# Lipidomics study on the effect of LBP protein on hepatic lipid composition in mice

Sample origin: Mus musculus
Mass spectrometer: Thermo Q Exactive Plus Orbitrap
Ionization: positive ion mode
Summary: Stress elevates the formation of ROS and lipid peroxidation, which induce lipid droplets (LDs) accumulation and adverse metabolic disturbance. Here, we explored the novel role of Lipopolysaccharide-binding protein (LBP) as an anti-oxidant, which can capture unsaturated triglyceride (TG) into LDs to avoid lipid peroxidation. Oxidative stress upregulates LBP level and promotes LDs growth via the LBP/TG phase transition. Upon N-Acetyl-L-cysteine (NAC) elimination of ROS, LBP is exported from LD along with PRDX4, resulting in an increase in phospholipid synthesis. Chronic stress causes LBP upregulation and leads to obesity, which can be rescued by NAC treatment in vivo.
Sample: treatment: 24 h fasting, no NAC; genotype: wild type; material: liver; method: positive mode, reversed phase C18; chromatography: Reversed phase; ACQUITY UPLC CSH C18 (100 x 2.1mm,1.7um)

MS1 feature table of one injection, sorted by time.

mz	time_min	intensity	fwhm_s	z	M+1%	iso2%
639.6394	12.24	1.0e6	7	-	-	-
667.6701	12.24	9.6e5	5	-	-	-
813.5446	12.24	9.2e5	19	-	-	-
1026.7509	12.24	7.0e5	6	1	76	-
1043.7781	12.24	6.6e5	6	-	-	-
520.5076	12.24	6.2e5	7	-	-	-
681.4826	12.24	4.9e5	23	-	-	-
285.2205	12.26	1.6e6	6	1	22	-
631.6200	12.26	1.3e6	29	-	-	-
850.6305	12.26	1.1e6	6	-	-	-
848.6356	12.26	9.3e5	7	-	-	-
1050.7712	12.26	7.9e5	6	1	60	-
1188.7510	12.26	6.3e5	24	-	-	-
1234.8180	12.26	4.9e5	33	-	-	-
792.6690	12.28	7.5e6	6	1	57	15
718.5973	12.28	3.1e6	7	1	45	-
855.7385	12.28	7.6e5	5	-	-	-
723.5531	12.28	5.8e5	4	-	-	-
682.6341	12.28	5.1e5	6	-	-	-
837.6784	12.30	1.6e6	9	1	40	15
902.6969	12.30	1.1e6	6	1	55	-
746.6312	12.30	1.1e6	5	1	47	-
948.7332	12.30	8.3e5	6	-	-	-
747.7324	12.32	8.7e6	6	1	51	15
733.7169	12.32	5.4e6	6	1	54	18
690.6497	12.32	5.2e6	6	1	21	-
1314.1990	12.32	5.1e6	6	1	96	49
691.6702	12.32	3.8e6	5	1	52	-
684.5689	12.32	3.8e6	6	1	45	-
1292.2164	12.32	2.3e6	5	1	102	-
1289.1274	12.32	2.2e6	6	-	-	-
719.7010	12.32	2.2e6	6	1	45	-
704.6652	12.32	1.7e6	9	1	55	20
610.5916	12.32	1.2e6	6	1	35	-
808.6187	12.32	1.0e6	7	-	-	-
658.5390	12.32	9.5e5	6	-	-	-
1291.1404	12.32	8.1e5	6	-	-	-
794.6050	12.32	6.5e5	5	-	-	-
410.2655	12.32	4.9e5	124	-	-	-
766.6536	12.34	1.0e7	5	1	51	14
824.6147	12.34	3.3e6	6	1	56	-
690.6022	12.34	2.5e6	18	1	44	-
688.5843	12.34	2.4e6	9	1	47	-
1452.2494	12.34	1.5e6	5	1	80	-
1288.1840	12.36	2.3e6	6	1	76	-
876.6825	12.36	1.6e6	10	1	53	26
822.6204	12.36	1.5e6	6	1	38	-
852.6812	12.36	9.2e5	6	1	58	-
1266.2011	12.36	7.9e5	5	1	82	-
728.5936	12.36	5.8e5	5	-	-	-
1426.2353	12.36	5.5e5	7	-	-	-
721.7166	12.38	2.4e6	5	1	46	-
664.6341	12.38	2.2e6	5	-	-	-
707.7016	12.38	2.0e6	6	1	51	-
1262.1684	12.38	1.5e6	10	1	68	24
658.5487	12.38	1.3e6	5	-	-	-
678.6497	12.38	8.5e5	6	1	50	-
693.6842	12.38	8.2e5	8	1	45	-
693.5393	12.38	5.7e5	9	1	58	-
668.6534	12.40	7.9e6	6	1	44	11
804.6457	12.40	8.2e5	6	1	45	-
779.5088	12.40	5.3e5	6	1	57	-
695.5575	12.42	1.1e6	13	1	42	-
928.7563	12.42	7.0e5	28	-	-	-
669.5426	12.45	8.3e6	6	1	48	9
960.7322	12.45	6.4e6	5	1	58	19
685.5161	12.45	2.2e6	9	-	-	-
849.6807	12.45	2.0e6	6	1	51	24
982.7152	12.45	1.6e6	5	1	61	-
858.6359	12.45	1.1e6	5	-	-	-
647.5621	12.45	7.7e5	5	-	-	-
742.5965	12.45	5.4e5	7	-	-	-
926.7419	12.45	5.0e5	18	1	72	-
855.6906	12.47	1.6e6	5	-	-	-
743.7047	12.47	1.5e6	7	-	-	-
1074.7721	12.47	7.8e5	7	1	85	-
830.6603	12.47	7.1e5	14	-	-	-
833.7076	12.49	1.1e7	7	1	53	15
824.1680	12.49	1.0e6	7	-	-	-
1258.4948	12.49	5.8e5	7	-	-	-
860.7304	12.49	4.8e5	9	-	-	-
200.4175	12.51	7.4e6	7	2	12	-
1602.3585	12.51	6.7e6	5	1	100	56
839.6374	12.51	6.3e6	8	1	51	19
200.6682	12.51	3.8e6	7	-	-	-
200.4235	12.51	3.7e6	7	-	-	-
676.5854	12.51	2.4e6	7	1	53	-
832.6191	12.51	2.4e6	7	1	45	-
1624.3426	12.51	2.0e6	5	1	116	-
200.6742	12.51	1.9e6	7	-	-	-
1224.0000	12.51	1.6e6	7	2	166	-
801.2735	12.51	8.8e5	9	-	-	-
205.9128	12.51	7.5e5	8	-	-	-
783.6716	12.51	5.8e5	7	-	-	-
808.6191	12.53	1.4e6	7	-	-	-
626.5702	12.53	1.2e6	8	1	39	-
880.6773	12.53	1.1e6	7	-	-	-
1432.1970	12.53	9.0e5	5	1	86	-
301.2229	12.53	6.6e5	7	-	-	-
1100.7863	12.53	5.3e5	12	1	72	-
647.5007	12.53	5.1e5	9	-	-	-
891.6502	12.56	1.5e6	13	1	60	-
631.5269	12.56	1.2e6	8	1	46	-
681.5410	12.56	4.8e5	12	-	-	-
652.5867	12.58	3.7e6	8	1	40	11
657.5419	12.58	3.6e6	7	1	60	19
776.6513	12.58	3.3e6	7	1	51	21
716.6180	12.58	2.4e6	7	1	53	-
1178.8258	12.58	7.0e5	7	1	41	-
672.5930	12.58	6.1e5	5	-	-	-
831.6933	12.58	5.6e5	10	-	-	-
798.6320	12.58	5.6e5	7	-	-	-
1199.8083	12.58	5.6e5	5	-	-	-
832.6980	12.58	5.0e5	5	-	-	-
878.6962	12.60	2.1e6	7	1	55	-
721.5717	12.60	1.2e6	5	1	46	-
673.5154	12.60	1.1e6	7	1	51	-
631.4938	12.60	4.9e5	8	-	-	-
860.2656	12.62	3.5e6	5	1	76	73
859.2492	12.62	3.3e6	5	-	-	-
596.5969	12.62	2.4e6	7	1	43	-
873.2653	12.62	1.3e6	5	1	86	72
618.5795	12.62	7.5e5	7	-	-	-
928.8298	12.62	7.4e5	53	-	-	-
648.5920	12.62	7.0e5	5	-	-	-
653.5477	12.62	6.9e5	5	-	-	-
631.5633	12.62	6.5e5	5	-	-	-
213.1633	12.62	6.1e5	5	-	-	-
861.2509	12.65	9.7e5	7	-	-	-
740.6154	12.65	9.6e5	5	1	55	-
674.6071	12.65	5.5e5	5	-	-	-
666.6388	12.69	5.6e6	5	1	45	11
852.6820	12.69	2.7e6	8	1	58	-
688.6205	12.69	1.9e6	7	1	53	-
714.6023	12.69	1.7e6	7	1	45	-
719.5580	12.69	1.1e6	5	1	41	-
798.6798	12.69	1.1e6	7	-	-	-
680.5824	12.69	6.2e5	5	-	-	-
596.5437	12.69	4.9e5	5	-	-	-
879.7408	12.69	4.8e5	53	-	-	-
690.6023	12.72	5.9e6	7	1	49	12
695.5579	12.72	3.8e6	7	1	48	14
648.6283	12.72	2.8e6	7	1	48	-
810.6362	12.72	1.2e6	7	1	52	-
711.5311	12.72	1.0e6	5	1	49	-
905.8331	12.72	8.1e5	57	-	-	-
718.6327	12.72	7.8e5	5	-	-	-
670.6095	12.72	7.6e5	7	-	-	-
678.6027	12.72	5.2e5	7	-	-	-
930.8442	12.72	5.2e5	24	-	-	-
786.6811	12.72	4.9e5	5	-	-	-
640.6229	12.74	3.6e6	7	1	43	10
735.7328	12.74	3.1e6	6	1	59	16
652.5872	12.74	2.7e6	7	1	41	-
721.7171	12.74	2.6e6	6	1	52	-
678.6500	12.74	2.1e6	6	1	27	-
672.5682	12.74	1.8e6	6	1	61	20
1290.1989	12.74	1.6e6	6	-	-	-
692.6653	12.74	1.4e6	6	1	47	-
918.6929	12.74	1.1e6	7	1	60	22
707.7019	12.74	8.9e5	6	1	55	-
779.5086	12.74	8.7e5	7	1	68	33
662.6055	12.74	7.0e5	7	1	56	-
856.6744	12.74	6.7e5	8	1	55	-
760.6420	12.74	5.6e5	6	-	-	-
679.6715	12.74	5.5e5	6	1	67	-
802.5887	12.74	5.1e5	7	1	52	-
759.6366	12.74	5.1e5	7	-	-	-
834.6360	12.76	9.7e5	8	1	47	-
744.5911	12.79	1.0e6	5	-	-	-
1264.1833	12.79	7.9e5	5	1	74	-
681.6857	12.79	5.7e5	7	-	-	-
692.5815	12.81	3.0e6	5	1	46	-
720.6132	12.81	2.7e6	5	1	49	-
709.7171	12.81	2.0e6	7	1	55	-
695.7012	12.81	1.5e6	5	1	49	-
652.6344	12.81	1.3e6	7	1	30	-
697.5366	12.81	1.2e6	5	1	39	-
1238.1678	12.81	1.2e6	5	1	86	-
708.5114	12.83	5.0e5	27	-	-	-
631.4929	12.85	1.1e7	7	1	42	11
653.4738	12.85	4.7e6	7	1	46	-
676.5509	12.85	3.7e6	5	1	41	-
746.6283	12.85	2.1e6	7	1	45	13
669.4485	12.85	1.3e6	5	-	-	-
723.5524	12.85	9.7e5	5	-	-	-
682.6088	12.85	7.9e5	5	-	-	-
906.8428	12.85	5.5e5	55	-	-	-
780.6695	12.87	7.0e6	5	1	56	15
830.7070	12.87	4.3e6	5	1	49	16
718.5973	12.87	4.0e6	7	1	51	-
844.6773	12.87	3.1e6	13	1	52	-
808.6200	12.87	2.9e6	5	1	57	-
660.6281	12.87	1.8e6	7	1	46	-
836.6394	12.87	1.3e6	5	-	-	-
836.5421	12.87	1.0e6	19	-	-	-
758.6050	12.87	9.7e5	12	1	48	-
596.5972	12.87	8.0e5	7	-	-	-
732.6132	12.87	8.0e5	8	1	65	-
619.6201	12.87	7.7e5	7	-	-	-
